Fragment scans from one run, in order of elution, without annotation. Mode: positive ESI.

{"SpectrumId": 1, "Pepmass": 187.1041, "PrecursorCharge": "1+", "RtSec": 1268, "ions": {"128.044": 87, "131.085": 380, "141.113": 270, "142.134": 36, "143.053": 45, "159.090": 999, "159.988": 117, "169.096": 33}}

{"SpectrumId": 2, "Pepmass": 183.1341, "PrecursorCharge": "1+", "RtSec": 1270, "ions": {"70.036": 78, "127.154": 149, "138.079": 962, "139.011": 69, "155.123": 999, "156.084": 38}}

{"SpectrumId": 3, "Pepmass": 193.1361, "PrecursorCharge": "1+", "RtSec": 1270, "ions": {"69.973": 293, "98.121": 69, "105.008": 250, "106.024": 60, "107.081": 263, "109.989": 33, "119.073": 138, "133.120": 99, "135.068": 79, "136.001": 32, "137.156": 37, "138.130": 81, "147.981": 34, "150.086": 65, "151.096": 92, "152.053": 155, "164.130": 122, "165.082": 288, "166.068": 193, "174.058": 49, "175.144": 999, "175.999": 81}}

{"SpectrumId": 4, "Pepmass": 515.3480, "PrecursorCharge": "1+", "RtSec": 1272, "ions": {"195.170": 148, "217.134": 49, "275.846": 44, "345.282": 78, "375.400": 33, "409.333": 30, "497.332": 999, "498.312": 280}}

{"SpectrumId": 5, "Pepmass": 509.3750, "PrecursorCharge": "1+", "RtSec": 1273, "ions": {"211.154": 86, "455.300": 88, "473.382": 282, "490.597": 110, "491.365": 999}}

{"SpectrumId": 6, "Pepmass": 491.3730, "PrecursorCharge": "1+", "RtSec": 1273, "ions": {"211.156": 79, "437.287": 114, "455.340": 338, "472.463": 50, "473.340": 999, "474.283": 48}}

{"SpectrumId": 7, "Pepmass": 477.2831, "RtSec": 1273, "ions": {"143.114": 64, "301.120": 50, "355.384": 40, "423.301": 174, "441.404": 457, "458.347": 216, "459.378": 999, "460.073": 89}}

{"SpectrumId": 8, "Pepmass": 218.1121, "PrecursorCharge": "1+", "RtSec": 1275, "ions": {"133.064": 34, "134.136": 50, "135.128": 36, "136.103": 102, "138.033": 72, "144.116": 142, "145.082": 48, "147.061": 120, "148.086": 37, "159.032": 46, "161.122": 114, "162.107": 147, "163.165": 63, "164.055": 84, "166.001": 54, "171.068": 33, "172.140": 999, "173.094": 180, "175.085": 72, "176.097": 39, "177.036": 71, "189.122": 114, "190.104": 597, "190.997": 125, "198.952": 40, "200.155": 259, "201.100": 79, "203.046": 33, "204.043": 36}}

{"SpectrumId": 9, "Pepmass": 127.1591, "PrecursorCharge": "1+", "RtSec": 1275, "ions": {"70.098": 169, "71.046": 64, "81.983": 384, "98.022": 51, "99.137": 999, "100.089": 77, "109.075": 50}}

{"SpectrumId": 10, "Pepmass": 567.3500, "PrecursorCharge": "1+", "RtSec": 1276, "ions": {"175.177": 117, "215.179": 843, "233.177": 157, "273.203": 257, "292.016": 156, "295.299": 108, "335.219": 328, "349.251": 247, "353.241": 368, "371.197": 251, "391.104": 114, "393.317": 468, "407.199": 132, "411.338": 147, "454.292": 164, "462.867": 110, "477.379": 287, "478.557": 214, "480.209": 133, "487.274": 111, "488.352": 115, "495.242": 385, "506.278": 141, "520.322": 127, "521.235": 143, "522.358": 231, "523.254": 162, "530.369": 115, "531.249": 182, "532.272": 125, "539.160": 171, "548.319": 963, "549.343": 893, "550.249": 999, "551.524": 118, "558.473": 108}}

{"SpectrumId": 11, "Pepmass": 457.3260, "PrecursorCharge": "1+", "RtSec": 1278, "ions": {"189.177": 34, "193.134": 53, "249.198": 34, "269.318": 33, "287.242": 49, "311.249": 33, "317.187": 36, "335.206": 35, "341.195": 32, "353.306": 107, "371.279": 247, "372.178": 46, "403.349": 31, "421.312": 263, "438.373": 31, "439.360": 999, "440.330": 111}}

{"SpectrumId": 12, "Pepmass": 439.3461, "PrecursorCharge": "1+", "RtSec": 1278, "ions": {"127.057": 48, "159.073": 38, "173.172": 44, "175.211": 32, "187.082": 42, "201.046": 32, "211.140": 46, "213.170": 52, "215.159": 33, "229.196": 39, "267.219": 61, "269.209": 209, "299.201": 58, "311.235": 38, "323.385": 40, "335.207": 52, "341.260": 109, "353.283": 321, "354.111": 36, "379.254": 67, "397.288": 33, "403.364": 41, "421.315": 999, "422.298": 163}}

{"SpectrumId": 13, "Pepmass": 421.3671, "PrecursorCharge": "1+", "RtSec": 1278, "ions": {"145.123": 92, "155.121": 120, "171.098": 137, "189.161": 373, "193.170": 103, "199.251": 110, "209.105": 165, "213.163": 312, "265.000": 160, "269.231": 109, "279.112": 120, "281.124": 357, "282.300": 119, "291.246": 128, "293.213": 121, "295.239": 164, "299.200": 94, "307.254": 128, "309.268": 169, "311.194": 131, "319.300": 162, "321.215": 93, "323.297": 115, "324.059": 125, "325.207": 139, "335.313": 854, "336.376": 180, "337.201": 132, "338.370": 138, "339.288": 150, "365.194": 166, "375.133": 95, "378.335": 167, "394.146": 93, "403.300": 999, "404.484": 253}}

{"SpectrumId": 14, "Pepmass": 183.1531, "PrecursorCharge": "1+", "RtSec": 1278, "ions": {"69.981": 61, "127.124": 158, "138.135": 861, "155.152": 999, "156.146": 57}}

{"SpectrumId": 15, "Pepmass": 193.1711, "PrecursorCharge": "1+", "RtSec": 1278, "ions": {"70.000": 487, "71.074": 43, "87.122": 68, "95.007": 46, "105.080": 323, "107.144": 191, "119.057": 107, "123.105": 40, "124.017": 42, "133.054": 93, "134.133": 30, "136.114": 39, "137.998": 186, "147.091": 35, "148.046": 30, "149.140": 77, "150.116": 80, "152.058": 324, "163.939": 83, "165.068": 391, "166.165": 391, "175.113": 999, "176.125": 34, "179.035": 55, "189.051": 39}}

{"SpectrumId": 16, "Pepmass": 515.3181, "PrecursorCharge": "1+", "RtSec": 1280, "ions": {"191.191": 46, "192.006": 33, "192.997": 44, "195.044": 591, "196.000": 79, "217.248": 55, "261.213": 43, "276.263": 278, "293.151": 68, "294.328": 35, "324.181": 42, "331.019": 37, "341.170": 100, "343.300": 98, "345.156": 72, "429.171": 40, "430.259": 49, "441.291": 30, "469.285": 61, "474.759": 37, "484.213": 38, "496.457": 49, "497.369": 999, "498.335": 120, "499.396": 48}}

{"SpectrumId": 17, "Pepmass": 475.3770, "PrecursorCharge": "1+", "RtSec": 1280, "ions": {"353.338": 39, "371.270": 76, "421.346": 127, "439.395": 455, "440.379": 44, "456.554": 39, "457.354": 999, "458.359": 105}}

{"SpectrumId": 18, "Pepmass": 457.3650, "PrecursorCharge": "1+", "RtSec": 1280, "ions": {"163.150": 32, "213.142": 37, "249.215": 40, "255.205": 31, "287.223": 48, "353.268": 91, "371.311": 225, "372.192": 67, "421.334": 194, "422.360": 35, "438.522": 32, "439.364": 999, "440.325": 153}}

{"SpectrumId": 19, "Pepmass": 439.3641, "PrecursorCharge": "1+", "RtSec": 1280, "ions": {"145.152": 35, "159.023": 43, "173.224": 39, "183.050": 60, "189.092": 36, "191.157": 41, "193.139": 34, "199.078": 49, "201.209": 62, "203.005": 51, "211.098": 71, "213.222": 87, "227.185": 40, "231.177": 53, "253.240": 47, "269.156": 181, "270.310": 37, "271.242": 63, "279.263": 40, "281.276": 34, "283.336": 38, "297.117": 62, "311.314": 45, "335.226": 52, "339.232": 34, "341.285": 110, "353.295": 314, "354.246": 82, "365.239": 34, "367.179": 46, "379.231": 63, "403.275": 159, "404.211": 43, "421.354": 999, "422.315": 178, "422.929": 52}}

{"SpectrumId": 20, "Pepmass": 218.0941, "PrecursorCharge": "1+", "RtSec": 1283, "ions": {"121.150": 32, "133.069": 56, "134.082": 71, "136.081": 109, "138.054": 69, "144.113": 182, "145.134": 38, "147.103": 137, "148.026": 36, "159.054": 59, "160.078": 36, "161.088": 88, "162.079": 216, "164.073": 61, "166.000": 43, "171.087": 34, "172.132": 999, "173.069": 108, "174.053": 32, "175.082": 99, "176.049": 43, "177.058": 87, "189.092": 127, "190.067": 604, "191.070": 152, "199.176": 84, "200.106": 184, "201.045": 61, "204.102": 84}}

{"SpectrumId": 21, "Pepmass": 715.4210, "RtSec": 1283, "ions": {"233.209": 551, "251.183": 126, "267.197": 87, "290.246": 83, "291.231": 999, "349.201": 494, "367.279": 734, "401.136": 117, "405.190": 234, "406.311": 83, "407.191": 591, "425.280": 318, "426.323": 198, "455.182": 97, "465.127": 87, "483.411": 239, "508.267": 97, "523.395": 114, "544.058": 115, "548.256": 80, "569.984": 182, "584.796": 75, "590.360": 102, "613.294": 121, "621.236": 69, "630.341": 151, "632.992": 106, "636.170": 360, "657.206": 74, "667.059": 104, "680.114": 102, "686.105": 84, "688.197": 70, "696.184": 75, "698.462": 198, "707.801": 79}}

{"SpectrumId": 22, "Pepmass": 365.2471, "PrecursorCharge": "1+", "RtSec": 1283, "ions": {"133.079": 507, "171.159": 147, "177.188": 168, "195.193": 50, "215.235": 279, "221.118": 93, "239.106": 999, "259.187": 213, "277.211": 55, "321.268": 145, "322.169": 40, "336.208": 53, "337.191": 68, "346.190": 54, "347.185": 220, "348.225": 80}}

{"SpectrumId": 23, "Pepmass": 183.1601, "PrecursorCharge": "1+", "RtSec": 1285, "ions": {"70.015": 81, "127.140": 156, "138.145": 981, "139.152": 44, "155.117": 999, "156.127": 81}}

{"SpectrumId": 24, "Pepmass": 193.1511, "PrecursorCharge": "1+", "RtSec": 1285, "ions": {"70.060": 692, "71.001": 31, "81.024": 78, "98.058": 55, "105.063": 281, "107.103": 289, "109.083": 42, "119.043": 118, "123.095": 39, "133.085": 161, "134.961": 63, "137.981": 45, "148.072": 40, "150.061": 192, "151.114": 100, "152.060": 210, "164.095": 184, "165.082": 357, "166.102": 414, "174.070": 52, "175.098": 999, "176.011": 112, "179.115": 55, "186.958": 47, "189.073": 78}}

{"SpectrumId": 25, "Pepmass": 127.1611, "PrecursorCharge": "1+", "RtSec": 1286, "ions": {"69.983": 154, "70.931": 47, "81.992": 375, "86.107": 37, "99.060": 999, "100.019": 52}}

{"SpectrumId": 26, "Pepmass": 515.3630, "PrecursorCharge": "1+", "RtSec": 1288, "ions": {"195.071": 132, "293.046": 36, "343.129": 70, "373.228": 893, "374.211": 103, "399.309": 40, "427.392": 71, "428.263": 34, "497.292": 999, "498.328": 371, "499.369": 87}}

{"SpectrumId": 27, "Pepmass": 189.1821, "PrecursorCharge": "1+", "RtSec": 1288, "ions": {"117.095": 137, "133.065": 330, "143.099": 272, "145.138": 49, "161.094": 999, "162.060": 75}}

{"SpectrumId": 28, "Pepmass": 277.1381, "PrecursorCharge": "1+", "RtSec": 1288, "ions": {"128.083": 34, "132.983": 107, "143.055": 315, "171.055": 622, "221.088": 72, "230.152": 42, "231.131": 48, "233.164": 32, "248.168": 401, "249.134": 999, "250.139": 179, "259.133": 94}}

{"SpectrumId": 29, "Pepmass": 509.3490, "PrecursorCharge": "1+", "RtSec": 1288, "ions": {"327.220": 110, "331.224": 31, "348.946": 35, "386.233": 35, "436.121": 44, "455.296": 212, "462.356": 39, "472.210": 41, "473.363": 666, "474.304": 38, "490.238": 120, "491.340": 999, "492.334": 47}}

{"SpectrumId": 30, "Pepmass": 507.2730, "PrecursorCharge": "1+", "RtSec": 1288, "ions": {"227.121": 56, "259.262": 54, "347.306": 34, "387.008": 56, "393.150": 35, "435.460": 43, "453.272": 165, "461.255": 33, "471.292": 643, "489.304": 999, "490.116": 39}}

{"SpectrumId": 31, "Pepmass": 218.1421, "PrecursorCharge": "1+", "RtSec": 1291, "ions": {"133.092": 38, "135.051": 35, "136.060": 84, "138.055": 97, "144.019": 143, "144.983": 40, "147.119": 105, "148.061": 39, "159.065": 60, "160.045": 36, "161.081": 93, "162.094": 203, "163.091": 37, "164.045": 89, "166.064": 79, "172.025": 999, "173.040": 183, "175.135": 52, "176.028": 42, "177.022": 87, "189.184": 79, "190.122": 550, "191.028": 119, "199.168": 62, "200.166": 201, "201.042": 55, "204.122": 95}}

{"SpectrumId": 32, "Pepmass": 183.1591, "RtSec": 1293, "ions": {"70.006": 100, "127.084": 141, "138.153": 958, "139.111": 59, "155.128": 999, "156.163": 73}}

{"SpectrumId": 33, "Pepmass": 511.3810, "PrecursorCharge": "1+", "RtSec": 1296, "ions": {"439.392": 101, "457.297": 239, "474.559": 32, "475.369": 999, "493.301": 713, "494.093": 36}}

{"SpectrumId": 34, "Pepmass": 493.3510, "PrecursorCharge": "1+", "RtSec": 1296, "ions": {"333.316": 49, "417.280": 55, "421.350": 81, "439.319": 164, "457.356": 386, "457.981": 35, "474.674": 45, "475.380": 999}}

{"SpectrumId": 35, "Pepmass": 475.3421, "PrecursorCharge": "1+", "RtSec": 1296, "ions": {"211.107": 46, "249.227": 44, "281.342": 42, "305.245": 46, "333.293": 46, "406.993": 65, "417.263": 34, "421.360": 159, "422.319": 40, "439.366": 413, "440.310": 74, "456.230": 37, "457.336": 999, "458.341": 197, "459.190": 46}}

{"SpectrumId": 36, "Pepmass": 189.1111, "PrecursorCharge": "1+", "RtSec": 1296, "ions": {"117.117": 122, "133.033": 255, "143.115": 235, "145.065": 35, "161.127": 999, "162.052": 68, "171.100": 38}}

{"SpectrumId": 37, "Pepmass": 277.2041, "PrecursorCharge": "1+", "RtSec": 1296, "ions": {"81.089": 38, "109.067": 59, "133.045": 202, "135.119": 162, "137.102": 56, "143.038": 245, "145.106": 39, "146.170": 58, "147.101": 37, "149.119": 112, "151.125": 40, "167.104": 42, "171.073": 577, "172.224": 59, "173.182": 47, "175.222": 68, "177.211": 90, "179.102": 382, "185.145": 67, "195.039": 42, "207.203": 96, "217.129": 54, "221.162": 437, "231.200": 131, "234.109": 63, "235.108": 90, "236.120": 37, "241.157": 129, "248.148": 290, "249.112": 999, "250.116": 291, "259.207": 582, "260.210": 144, "260.927": 41, "263.137": 39, "274.101": 41}}

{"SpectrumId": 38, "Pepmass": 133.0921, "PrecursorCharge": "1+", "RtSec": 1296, "ions": {"105.118": 999, "122.990": 117}}

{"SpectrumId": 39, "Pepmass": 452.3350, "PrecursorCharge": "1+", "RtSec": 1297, "ions": {"144.135": 999, "145.122": 89, "162.106": 118, "200.114": 269, "201.143": 31, "283.171": 41, "361.844": 53, "365.234": 451, "366.214": 145, "406.801": 104, "408.325": 568, "409.340": 173, "433.288": 43, "434.277": 47, "435.366": 34}}

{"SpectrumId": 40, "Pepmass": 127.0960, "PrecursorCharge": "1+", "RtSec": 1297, "ions": {"70.086": 351, "71.070": 62, "82.043": 999, "86.000": 56, "100.102": 53}}

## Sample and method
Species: Trichophyton erinacei
Mass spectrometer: Orbitrap Fusion
Sample: strain: IMI 101051; material: culture broth extract; extract: HP-20 resin, acetone eluate; medium: Sabouraud dextrose broth
Study: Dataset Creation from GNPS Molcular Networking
